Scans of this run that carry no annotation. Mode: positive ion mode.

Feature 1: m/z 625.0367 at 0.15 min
(477.991 0.05)
(540.007 0.11)
(558.017 0.04)
(622.029 1.00)
(623.032 0.19)

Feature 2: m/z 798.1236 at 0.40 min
(160.077 1.00)
(161.080 0.13)
(177.103 0.19)
(622.029 0.20)

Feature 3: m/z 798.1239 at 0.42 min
(160.076 1.00)
(161.080 0.13)
(177.104 0.15)
(622.029 0.20)

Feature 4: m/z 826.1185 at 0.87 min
(188.072 0.24)
(205.098 0.13)
(622.029 1.00)
(623.031 0.16)

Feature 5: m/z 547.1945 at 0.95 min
(146.059 0.18)
(159.094 0.07)
(188.071 1.00)
(189.075 0.13)
(205.099 0.21)
(206.097 0.06)
(365.083 0.20)

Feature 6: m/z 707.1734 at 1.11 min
(163.042 0.07)
(181.051 0.05)
(219.018 0.05)
(237.026 0.04)
(365.085 1.00)
(366.088 0.27)
(399.058 0.16)

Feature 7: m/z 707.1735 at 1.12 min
(163.039 0.08)
(219.019 0.04)
(365.085 1.00)
(366.089 0.19)
(367.092 0.04)
(381.058 0.04)
(399.061 0.14)

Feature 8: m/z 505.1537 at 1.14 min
(127.040 0.04)
(144.081 0.05)
(147.044 0.30)
(163.040 1.00)
(164.044 0.10)
(165.056 0.14)
(181.051 0.26)

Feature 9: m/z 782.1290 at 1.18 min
(144.082 1.00)
(145.085 0.15)
(161.108 0.18)
(622.030 0.22)

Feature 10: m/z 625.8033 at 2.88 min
(477.991 0.06)
(540.006 0.11)
(541.008 0.08)
(558.017 0.05)
(622.029 0.57)
(623.032 1.00)
(624.035 0.16)

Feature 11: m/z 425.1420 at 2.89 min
(263.090 0.16)
(293.099 0.03)
(425.143 1.00)

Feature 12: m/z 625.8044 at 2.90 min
(393.973 0.05)
(477.990 0.07)
(540.005 0.14)
(541.010 0.10)
(558.014 0.05)
(622.029 0.64)
(623.031 1.00)
(624.033 0.19)

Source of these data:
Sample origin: Solanum lycopersicum
Mass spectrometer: maXis
This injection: organic: yes; material: tomato fruit; treatment: fresh; method: C18 reverse phase, positive ESI, maXis Impact; extract: ethanol-water (19:1); strain: cherry tomato; setting: Grocery Store
Data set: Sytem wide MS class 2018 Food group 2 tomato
